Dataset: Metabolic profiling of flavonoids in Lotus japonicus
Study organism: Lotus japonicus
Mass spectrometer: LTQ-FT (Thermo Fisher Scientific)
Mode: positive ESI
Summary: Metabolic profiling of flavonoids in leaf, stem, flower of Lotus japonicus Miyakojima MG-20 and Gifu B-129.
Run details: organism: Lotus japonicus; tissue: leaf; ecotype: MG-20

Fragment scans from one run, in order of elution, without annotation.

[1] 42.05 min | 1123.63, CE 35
#Ion m/z	intensity
1065.57	1000
1066.61	613
1105.60	254
1067.65	188
1106.62	163
994.64	84
995.59	61
1107.66	53
1038.70	36
1095.47	27
863.48	26
1037.59	24

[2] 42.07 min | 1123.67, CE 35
#Ion m/z	intensity
1065.61	1000
1066.63	595
1105.58	242
1067.67	182
1106.65	146
994.63	70
1107.64	51
995.55	42
1037.61	40
1038.65	35
1095.54	31
863.48	28
898.60	21

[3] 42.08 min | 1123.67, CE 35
#Ion m/z	intensity
1065.64	1000
1066.63	564
1067.62	209
1105.65	209
1106.69	160
994.60	66
1107.76	48
995.59	40
1037.60	33
1095.76	33
1038.65	28
863.61	24
1096.73	21
899.69	20

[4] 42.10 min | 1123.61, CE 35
#Ion m/z	intensity
1065.61	1000
1066.61	635
1105.65	260
1067.61	202
1106.65	159
994.57	75
1095.65	56
1107.75	49
1038.68	40
995.60	39
1037.59	38
863.41	26
864.54	21

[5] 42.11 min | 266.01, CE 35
#Ion m/z	intensity
249.09	1000

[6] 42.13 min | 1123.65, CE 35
#Ion m/z	intensity
1065.59	1000
1066.63	577
1105.62	224
1067.64	188
1106.65	166
994.53	82
1107.66	48
995.63	44
1037.61	35
1038.65	32
1095.52	28
863.46	25
898.51	22

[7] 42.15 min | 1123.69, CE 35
#Ion m/z	intensity
1065.65	1000
1066.64	603
1105.66	257
1067.73	202
1106.72	143
994.57	72
1107.68	52
995.67	50
1037.68	39
1095.64	31
1038.70	27

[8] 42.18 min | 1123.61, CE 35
#Ion m/z	intensity
1065.64	1000
1066.63	617
1105.63	263
1067.72	212
1106.66	155
994.49	82
1107.81	50
995.63	50
1095.62	47
1037.67	41
1038.62	29
863.46	29

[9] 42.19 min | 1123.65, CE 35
#Ion m/z	intensity
1065.64	1000
1066.64	639
1105.68	250
1067.76	196
1106.62	161
994.64	83
1107.72	46
1037.65	38
1095.68	38
995.65	37
863.49	35
1038.52	24
1096.68	24

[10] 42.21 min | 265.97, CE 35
#Ion m/z	intensity
249.06	1000

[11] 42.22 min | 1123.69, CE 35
#Ion m/z	intensity
1065.65	1000
1066.63	635
1105.63	226
1067.62	201
1106.69	183
994.57	64
1037.59	55
1107.77	55
995.61	47
898.71	31
1038.56	27
863.51	25
948.81	24
1095.57	24

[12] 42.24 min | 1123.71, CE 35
#Ion m/z	intensity
1065.56	1000
1066.60	573
1105.62	260
1067.63	227
1106.59	152
994.52	72
1107.77	56
1095.70	35
863.37	34
995.65	34
1038.72	32
1037.82	30
864.48	28

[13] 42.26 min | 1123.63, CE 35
#Ion m/z	intensity
1065.62	1000
1066.60	615
1105.63	215
1067.63	159
1106.67	144
994.59	70
1107.72	43
995.70	42
1095.60	37
1038.57	31
1037.59	29
863.47	23
1096.60	21

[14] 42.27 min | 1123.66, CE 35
#Ion m/z	intensity
1065.62	1000
1066.62	637
1105.65	241
1067.64	209
1106.68	169
994.50	62
1107.78	51
995.56	43
1095.66	39
1037.60	32
1038.70	29
863.46	24
1096.68	23

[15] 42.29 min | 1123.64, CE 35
#Ion m/z	intensity
1065.65	1000
1066.63	573
1105.61	226
1067.74	179
1106.69	157
994.57	73
1107.63	45
995.54	41
1037.69	38
1095.65	38
863.56	23

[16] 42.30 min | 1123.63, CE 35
#Ion m/z	intensity
1065.59	1000
1066.60	614
1105.63	246
1106.59	174
1067.63	161
994.52	75
1107.74	58
995.56	44
1037.58	35
1038.66	29
1095.69	28
1096.77	28
863.46	23

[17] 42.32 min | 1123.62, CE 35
#Ion m/z	intensity
1065.61	1000
1066.62	532
1105.60	221
1067.62	180
1106.61	142
994.57	71
1107.63	50
995.59	42
1095.59	41
1037.61	34
1038.74	22
863.46	22
1096.66	21

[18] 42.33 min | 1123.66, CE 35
#Ion m/z	intensity
1065.65	1000
1066.65	624
1067.71	229
1105.67	223
1106.71	137
994.60	84
1107.76	54
995.71	33
1037.69	32
1095.63	31
1038.61	29
996.76	22
863.40	22

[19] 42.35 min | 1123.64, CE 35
#Ion m/z	intensity
1065.64	1000
1066.64	561
1105.67	220
1067.60	156
1106.62	136
994.55	60
995.54	45
1107.62	42
1095.57	31
1037.60	30
863.51	23
1096.61	23
1038.57	22

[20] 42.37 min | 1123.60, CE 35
#Ion m/z	intensity
1065.62	1000
1066.65	585
1105.61	245
1067.65	165
1106.69	158
994.68	75
1037.64	46
1107.66	36
1095.64	35
995.60	33
863.56	28
1096.60	27
864.64	21

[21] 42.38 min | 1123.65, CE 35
#Ion m/z	intensity
1065.67	1000
1066.65	653
1105.64	240
1067.65	207
1106.69	164
994.61	82
995.58	45
1107.62	44
1037.78	42
1095.68	34
1038.70	30

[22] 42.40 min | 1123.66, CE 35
#Ion m/z	intensity
1065.65	1000
1066.66	610
1105.68	243
1067.74	204
1106.67	169
994.57	72
995.59	61
1107.67	55
1037.72	37
1095.59	33
1038.65	32
863.49	24

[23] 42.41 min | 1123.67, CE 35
#Ion m/z	intensity
1065.64	1000
1066.62	595
1105.67	251
1067.63	182
1106.66	122
994.60	54
1107.64	41
995.52	40
1095.59	33
1037.53	30
1038.63	27
863.58	25
1096.62	24

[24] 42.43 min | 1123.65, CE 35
#Ion m/z	intensity
1065.60	1000
1066.68	658
1105.65	244
1067.65	163
1106.65	157
994.59	74
1107.71	57
995.58	54
1037.56	35
1095.50	33
1096.73	27
863.42	27
1038.62	25

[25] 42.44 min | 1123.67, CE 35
#Ion m/z	intensity
1065.61	1000
1066.59	625
1105.65	216
1067.62	196
1106.62	159
994.65	69
1107.73	66
1095.60	45
995.62	42
1037.72	36
863.62	29
1096.65	20

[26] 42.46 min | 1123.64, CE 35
#Ion m/z	intensity
1065.58	1000
1066.61	615
1105.61	220
1067.62	196
1106.63	183
994.60	72
1107.74	50
995.61	43
1095.63	42
1037.57	34
1096.64	26
1038.53	25
863.51	20

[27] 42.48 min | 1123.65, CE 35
#Ion m/z	intensity
1065.66	1000
1066.61	603
1105.69	218
1067.60	202
1106.68	165
994.64	65
1107.76	64
995.63	37
1037.66	36
1095.62	32
863.50	26
1038.66	25

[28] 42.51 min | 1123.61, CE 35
#Ion m/z	intensity
1065.65	1000
1066.64	627
1105.64	234
1067.68	176
1106.63	140
994.58	76
1107.66	39
995.63	36
1037.72	31
1095.63	25
863.52	24
948.66	21
1096.60	21

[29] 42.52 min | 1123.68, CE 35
#Ion m/z	intensity
1065.61	1000
1066.65	615
1105.64	269
1067.65	188
1106.61	150
994.55	67
1107.76	59
995.68	48
1095.57	33
1037.63	30
1096.59	28
1038.70	25

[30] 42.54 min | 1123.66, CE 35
#Ion m/z	intensity
1065.61	1000
1066.63	638
1105.65	296
1067.62	212
1106.62	159
994.59	85
1107.59	64
995.55	56
1095.63	45
863.57	27
1037.53	26
1038.51	25
898.57	24
1096.61	23

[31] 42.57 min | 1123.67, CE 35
#Ion m/z	intensity
1065.61	1000
1066.58	600
1105.64	251
1067.56	205
1106.70	163
994.56	83
1107.78	43
1038.48	35
995.57	31
1095.67	30
1096.54	28
1037.61	28

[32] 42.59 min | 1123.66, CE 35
#Ion m/z	intensity
1065.58	1000
1066.60	626
1105.65	232
1067.72	173
1106.61	155
994.52	75
1107.74	44
995.65	43
1037.60	32
1095.51	25
1038.64	23
863.45	21
1096.61	21

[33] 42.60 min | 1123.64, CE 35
#Ion m/z	intensity
1065.64	1000
1066.62	605
1105.68	255
1067.62	178
1106.68	165
994.65	60
995.73	51
1095.59	47
1107.77	45
1037.63	36
863.37	28
1038.50	23
1061.71	22

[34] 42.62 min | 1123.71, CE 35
#Ion m/z	intensity
1065.67	1000
1066.66	655
1105.70	215
1106.72	179
1067.73	178
994.57	68
1107.70	51
995.63	46
1037.65	28
1038.65	27
1095.89	27
898.49	25

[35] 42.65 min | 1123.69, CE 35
#Ion m/z	intensity
1065.62	1000
1066.63	632
1105.65	223
1067.60	214
1106.69	157
994.57	71
1107.68	59
995.62	56
1037.68	41
1038.65	27
1095.65	26
863.55	23
1096.62	21

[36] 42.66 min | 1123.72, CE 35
#Ion m/z	intensity
1065.55	1000
1066.63	632
1105.59	210
1067.60	198
1106.65	157
994.59	78
1107.73	48
995.63	44
1095.63	39
1037.58	37
863.42	24
898.49	20

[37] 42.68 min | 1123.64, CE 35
#Ion m/z	intensity
1065.67	1000
1066.63	595
1105.69	252
1067.66	184
1106.68	157
994.54	72
1107.69	58
1037.79	44
995.53	36
1095.67	28
863.48	28

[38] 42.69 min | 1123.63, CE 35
#Ion m/z	intensity
1065.57	1000
1066.61	623
1105.60	224
1067.71	182
1106.66	157
994.60	78
1107.63	56
995.61	40
1037.61	39
1095.54	36
1038.60	26
864.50	22
1061.84	21

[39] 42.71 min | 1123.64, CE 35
#Ion m/z	intensity
1065.63	1000
1066.63	611
1105.66	261
1067.68	204
1106.68	138
994.63	64
1107.79	46
995.49	42
863.52	38
1095.69	34
1037.77	30
1096.67	25
1038.68	23
898.45	23

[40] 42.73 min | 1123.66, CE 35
#Ion m/z	intensity
1065.61	1000
1066.64	594
1105.63	220
1067.66	184
1106.66	146
994.56	86
1095.68	50
1107.75	48
995.58	39
1037.66	33
863.38	32

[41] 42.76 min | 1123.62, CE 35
#Ion m/z	intensity
1065.65	1000
1066.64	573
1105.66	239
1067.65	171
1106.65	135
994.61	69
1107.67	46
995.52	33
1095.63	31
1037.68	30
863.38	23
898.51	22
1038.64	22
1096.59	21

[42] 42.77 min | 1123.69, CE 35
#Ion m/z	intensity
1065.65	1000
1066.64	628
1105.69	234
1067.64	187
1106.70	151
994.63	73
1107.64	55
995.56	44
1095.58	34
1037.66	30
1096.67	24
1038.68	23
863.63	22

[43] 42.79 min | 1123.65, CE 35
#Ion m/z	intensity
1065.63	1000
1066.65	619
1105.68	254
1067.75	205
1106.71	139
994.53	63
1107.73	49
995.51	39
1037.62	38
863.49	28
864.57	26
1038.66	26
1095.63	26
1096.77	24

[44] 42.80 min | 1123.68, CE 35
#Ion m/z	intensity
1065.60	1000
1066.66	617
1105.66	225
1067.66	183
1106.67	157
994.57	67
1107.75	55
995.71	47
1037.72	38
1095.65	33
863.49	29
1038.70	25
1096.78	21

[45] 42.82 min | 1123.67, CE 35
#Ion m/z	intensity
1065.61	1000
1066.62	664
1105.66	243
1067.71	174
1106.68	156
994.61	53
995.60	52
1037.59	43
1095.61	39
1038.65	37
1107.68	34
863.60	27

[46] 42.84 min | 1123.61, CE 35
#Ion m/z	intensity
1065.58	1000
1066.59	597
1105.60	240
1067.63	174
1106.66	163
994.54	70
995.61	47
1107.79	45
1037.62	39
1095.60	36
863.49	28
1038.57	21

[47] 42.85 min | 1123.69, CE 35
#Ion m/z	intensity
1065.64	1000
1066.62	647
1105.67	264
1067.75	177
1106.64	162
994.51	76
1107.81	71
1037.73	38
995.60	38
1095.64	34
1038.71	23
1096.70	20

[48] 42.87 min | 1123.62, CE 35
#Ion m/z	intensity
1065.61	1000
1066.66	558
1105.66	235
1067.68	181
1106.67	137
994.60	72
995.67	39
1107.69	38
1095.65	30
1038.65	26
863.42	25
1037.69	21
1096.66	21

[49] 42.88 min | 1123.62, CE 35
#Ion m/z	intensity
1065.61	1000
1066.65	590
1105.66	212
1067.63	193
1106.72	161
994.62	62
1107.77	49
1037.67	47
995.64	43
1095.58	27
1038.66	27
863.51	21

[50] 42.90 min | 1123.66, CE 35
#Ion m/z	intensity
1065.59	1000
1066.64	593
1105.61	210
1067.69	200
1106.68	166
994.58	80
1107.65	65
995.64	41
1095.59	38
1096.67	31
863.39	30
1037.70	28

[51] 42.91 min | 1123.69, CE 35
#Ion m/z	intensity
1065.60	1000
1066.60	612
1105.67	227
1067.71	194
1106.65	165
994.63	75
1107.74	55
995.74	36
1095.65	36
1037.59	32
863.48	31
1096.70	27
1038.61	24

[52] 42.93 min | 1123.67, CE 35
#Ion m/z	intensity
1065.61	1000
1066.63	705
1105.61	231
1067.66	208
1106.62	154
994.56	84
1107.68	65
995.55	49
863.63	32
1095.63	32
1037.69	31
1038.68	27
1061.65	21

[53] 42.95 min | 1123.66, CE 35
#Ion m/z	intensity
1065.67	1000
1066.64	605
1105.63	255
1067.74	210
1106.71	136
994.57	64
1107.78	48
995.67	46
1037.66	39
1095.60	37

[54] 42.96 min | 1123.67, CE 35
#Ion m/z	intensity
1065.59	1000
1066.62	682
1105.62	243
1067.70	199
1106.65	182
994.55	84
995.52	53
1037.78	48
1107.79	39
1095.65	32
1096.69	27
898.76	22
863.49	21

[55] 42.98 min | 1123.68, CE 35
#Ion m/z	intensity
1065.63	1000
1066.68	642
1105.62	241
1067.78	165
1106.63	136
994.56	82
1107.67	57
995.65	41
1037.65	36
1095.62	35
863.60	23
1038.69	22

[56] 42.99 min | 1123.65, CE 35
#Ion m/z	intensity
1065.60	1000
1066.59	620
1105.66	237
1067.64	176
1106.64	149
994.58	81
1107.66	60
995.57	60
1095.61	35
1037.61	29
863.44	26
1038.72	24

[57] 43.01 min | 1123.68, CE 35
#Ion m/z	intensity
1065.67	1000
1066.65	621
1105.67	247
1067.62	182
1106.66	158
994.62	79
995.65	52
1107.72	51
1095.60	43
1037.61	38
1096.71	25
1038.74	23
898.49	23
863.49	21

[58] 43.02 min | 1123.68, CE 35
#Ion m/z	intensity
1065.65	1000
1066.61	580
1105.65	216
1067.60	179
1106.66	153
994.61	67
995.61	47
1107.69	43
1037.62	41
1095.63	37
1038.67	26
1096.59	26
898.55	24

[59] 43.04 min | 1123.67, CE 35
#Ion m/z	intensity
1065.64	1000
1066.67	544
1105.69	217
1067.66	199
1106.69	127
994.59	77
1107.80	54
995.68	53
1038.62	31
1037.70	27
863.53	25
1096.67	24
1095.64	21
898.52	20

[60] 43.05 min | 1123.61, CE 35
#Ion m/z	intensity
1065.62	1000
1066.63	548
1105.62	209
1067.65	182
1106.66	157
994.61	75
995.62	43
1037.60	40
1107.75	39
1095.63	25
1038.64	22
863.42	20

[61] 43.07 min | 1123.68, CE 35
#Ion m/z	intensity
1065.67	1000
1066.63	629
1105.70	222
1067.58	182
1106.70	156
994.59	73
1107.69	51
995.66	44
1037.61	35
1096.70	32
1038.66	31
863.39	26
1095.56	25

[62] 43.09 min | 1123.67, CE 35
#Ion m/z	intensity
1065.65	1000
1066.62	623
1105.62	217
1067.69	197
1106.69	152
994.57	62
1107.72	49
995.59	44
1095.59	31
1037.63	30
1038.65	23

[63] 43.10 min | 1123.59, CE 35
#Ion m/z	intensity
1065.65	1000
1066.67	624
1105.67	224
1067.66	156
1106.69	137
994.55	98
1095.66	46
1107.75	45
995.62	37
1037.63	30
1038.61	29
863.50	26
898.61	25
1096.71	22

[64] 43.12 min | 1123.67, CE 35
#Ion m/z	intensity
1065.61	1000
1066.63	650
1105.61	268
1067.64	209
1106.67	152
994.60	71
995.56	46
1107.82	46
1095.59	36
1037.74	35
863.47	33
1038.68	27
1096.66	26
1061.65	22

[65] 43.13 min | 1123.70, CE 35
#Ion m/z	intensity
1065.58	1000
1066.61	636
1105.66	238
1067.72	218
1106.64	138
994.63	81
1107.64	68
1095.56	46
995.65	40
1037.65	29
1038.69	28
863.55	27
1096.60	21

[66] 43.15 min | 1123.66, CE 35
#Ion m/z	intensity
1065.65	1000
1066.64	586
1105.66	224
1067.64	174
1106.66	151
994.56	69
1107.69	50
995.60	38
1037.60	34
1095.65	27
1038.58	23
1096.71	20

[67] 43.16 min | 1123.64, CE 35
#Ion m/z	intensity
1065.64	1000
1066.66	572
1105.66	240
1067.74	192
1106.62	138
994.60	77
1107.73	57
995.57	45
1095.67	35
1037.58	34
863.53	27
1096.60	26
1038.65	22
898.57	20

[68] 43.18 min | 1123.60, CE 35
#Ion m/z	intensity
1065.65	1000
1066.62	603
1105.67	259
1067.59	160
1106.73	151
994.57	68
995.63	54
1107.70	40
1095.70	35
1038.60	32
1037.66	27
863.58	27
1096.66	23

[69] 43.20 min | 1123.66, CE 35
#Ion m/z	intensity
1065.62	1000
1066.62	543
1105.64	236
1067.62	191
1106.64	155
1107.64	59
994.60	57
995.54	46
1095.62	33
1037.58	32
1038.62	31
863.45	28
948.63	21

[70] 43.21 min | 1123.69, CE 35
#Ion m/z	intensity
1065.62	1000
1066.66	620
1105.61	235
1067.65	186
1106.61	169
994.56	70
1107.72	60
1095.67	40
1037.58	39
1038.65	37
995.56	34
1096.63	24

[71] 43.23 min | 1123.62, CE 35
#Ion m/z	intensity
1065.57	1000
1066.62	621
1105.64	219
1067.62	197
1106.67	124
994.54	70
1107.80	49
995.55	44
1095.56	37
1037.60	28
863.46	27
1038.63	26

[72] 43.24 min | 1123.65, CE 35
#Ion m/z	intensity
1065.59	1000
1066.61	636
1105.61	238
1067.65	173
1106.73	160
994.58	77
995.56	46
1037.62	39
1107.81	36
1095.70	33
1096.71	21
1061.81	21
863.52	20

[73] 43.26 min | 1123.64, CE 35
#Ion m/z	intensity
1065.62	1000
1066.65	594
1105.65	220
1067.73	196
1106.74	166
994.61	83
1095.59	41
995.64	40
1107.71	39
1037.68	36
863.39	34
1038.66	23
1096.78	22

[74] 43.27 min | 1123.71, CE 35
#Ion m/z	intensity
1065.63	1000
1066.64	625
1105.61	225
1067.63	215
1106.68	156
994.60	65
1107.62	60
995.63	56
1037.68	43
1095.68	26
1096.75	22
863.48	21

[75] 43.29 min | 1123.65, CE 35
#Ion m/z	intensity
1065.65	1000
1066.64	626
1105.64	235
1067.63	195
1106.66	195
994.49	86
1037.66	40
1107.73	39
1095.65	39
995.60	33
1038.63	29
863.63	26
898.49	22

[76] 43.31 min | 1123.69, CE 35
#Ion m/z	intensity
1065.66	1000
1066.67	654
1105.66	221
1067.71	199
1106.65	147
994.56	61
1107.78	44
995.56	36
1095.61	31
863.44	29
1037.71	28
1038.68	25
1096.60	23

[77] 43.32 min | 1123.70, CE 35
#Ion m/z	intensity
1065.60	1000
1066.62	630
1105.62	251
1067.65	182
1106.64	153
994.56	73
1107.59	51
1037.59	41
995.53	34
1095.48	30
1038.51	28
1096.75	25
863.62	24

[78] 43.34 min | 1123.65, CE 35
#Ion m/z	intensity
1065.69	1000
1066.63	635
1105.67	250
1067.74	200
1106.64	135
994.59	69
1107.70	52
995.71	42
1038.65	37
1037.65	36
1095.65	34
863.46	31

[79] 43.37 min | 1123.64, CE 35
#Ion m/z	intensity
1065.64	1000
1066.64	627
1105.65	232
1067.63	186
1106.71	142
994.66	77
1037.69	39
995.63	38
1107.79	37
1038.65	35
1095.64	31
863.60	28
1096.60	25

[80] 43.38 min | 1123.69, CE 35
#Ion m/z	intensity
1065.57	1000
1066.63	596
1105.64	224
1067.61	174
1106.61	156
994.56	75
1107.69	55
995.58	43
1095.63	31
863.41	29
1096.61	27
1037.61	26
1038.64	20

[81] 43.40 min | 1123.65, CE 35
#Ion m/z	intensity
1065.65	1000
1066.66	637
1105.63	255
1067.74	194
1106.67	181
994.57	70
1107.61	45
995.60	42
1037.62	38
1095.69	37
1038.55	30
863.45	21
898.65	21

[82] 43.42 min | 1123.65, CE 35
#Ion m/z	intensity
1065.60	1000
1066.67	615
1105.66	235
1067.67	190
1106.66	151
994.52	79
1107.70	52
995.59	43
1037.75	38
1095.55	31
1038.79	28
1096.73	25

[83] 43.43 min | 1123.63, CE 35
#Ion m/z	intensity
1065.58	1000
1066.60	563
1105.62	239
1067.74	180
1106.64	134
994.50	81
995.58	54
1107.73	48
1037.66	40
1095.55	38
1038.67	23
898.55	23

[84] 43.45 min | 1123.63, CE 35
#Ion m/z	intensity
1065.66	1000
1066.66	631
1105.66	217
1067.66	207
1106.67	179
994.61	57
1107.68	56
995.58	42
1095.65	37
1037.64	33
1096.78	25
863.38	25
898.62	21

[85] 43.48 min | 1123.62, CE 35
#Ion m/z	intensity
1065.62	1000
1066.59	611
1105.70	240
1067.70	183
1106.66	161
994.59	71
1107.70	54
995.56	54
1037.63	48
1095.66	39
863.48	26
1096.58	24

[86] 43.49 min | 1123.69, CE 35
#Ion m/z	intensity
1065.62	1000
1066.68	639
1105.65	239
1067.73	203
1106.67	159
994.64	61
1107.82	49
995.56	35
1095.64	34
1037.58	27
863.43	23
898.45	22
1096.63	22
1038.74	21

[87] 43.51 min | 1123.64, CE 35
#Ion m/z	intensity
1065.58	1000
1066.58	620
1105.64	247
1067.68	180
1106.65	134
994.59	85
1107.65	63
995.56	41
1095.64	34
1037.65	26
1038.65	26

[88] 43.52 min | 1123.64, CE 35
#Ion m/z	intensity
1065.62	1000
1066.64	620
1105.62	231
1067.65	184
1106.71	149
994.64	65
1107.79	61
1037.61	37
995.58	30
1095.68	28
863.41	24
1038.74	22

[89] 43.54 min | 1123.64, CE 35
#Ion m/z	intensity
1065.62	1000
1066.59	650
1105.62	215
1067.66	181
1106.65	161
994.55	84
1107.61	52
995.55	51
1037.68	33
1095.71	29
863.47	24
1038.67	22
898.63	21

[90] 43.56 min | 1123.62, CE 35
#Ion m/z	intensity
1065.59	1000
1066.65	581
1105.65	222
1067.63	178
1106.66	154
994.62	67
995.53	53
1107.72	48
1095.58	38
1038.56	33
1037.58	28
863.43	27
948.65	21

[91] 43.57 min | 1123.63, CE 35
#Ion m/z	intensity
1065.57	1000
1066.64	549
1105.62	242
1067.64	163
1106.67	147
994.52	78
1107.80	50
995.62	39
1037.63	36
1095.79	25
1038.69	23
863.51	22
